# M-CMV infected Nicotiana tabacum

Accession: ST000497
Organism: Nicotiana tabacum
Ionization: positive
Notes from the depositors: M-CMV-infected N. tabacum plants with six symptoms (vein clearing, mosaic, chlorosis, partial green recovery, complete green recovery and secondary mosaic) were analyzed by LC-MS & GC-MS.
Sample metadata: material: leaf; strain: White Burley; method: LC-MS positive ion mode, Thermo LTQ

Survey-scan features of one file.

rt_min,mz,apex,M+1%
3.91,250.3,1.7e4,-
3.91,740.7,1.7e4,-
3.91,562.5,1.6e4,-
3.92,171.1,5.7e4,-
3.92,483.0,4.4e4,-
3.92,232.0,2.5e4,-
3.92,879.6,1.7e4,-
3.92,468.3,1.7e4,-
3.93,86.3,4.3e4,-
3.93,467.3,3.2e4,-
3.93,193.1,2.8e4,-
3.93,587.4,2.3e4,-
3.93,103.1,1.9e4,-
3.93,530.5,1.8e4,-
3.94,626.3,2.9e4,-
3.94,476.5,2.5e4,-
3.94,478.5,1.9e4,-
3.94,880.4,1.8e4,-
3.94,602.9,1.7e4,-
3.94,362.3,3.2e4,-
3.94,477.5,2.6e4,-
3.94,246.2,2.2e4,-
3.94,341.3,1.9e4,-
3.94,335.4,1.8e4,-
3.95,314.3,1.8e4,-
3.95,361.3,1.8e4,-
3.95,367.3,1.7e4,-
3.95,434.3,1.6e4,-
3.96,463.5,3.1e4,-
3.96,355.3,2.8e4,-
3.96,356.3,2.7e4,-
3.96,351.1,2.6e4,-
3.96,333.3,2.5e4,-
3.96,442.5,6.0e4,21
3.96,840.2,4.1e4,37
3.96,189.1,4.0e4,-
3.96,464.4,3.7e4,-
3.96,238.2,3.4e4,-
3.96,94.0,2.8e4,-
3.96,547.7,2.8e4,49
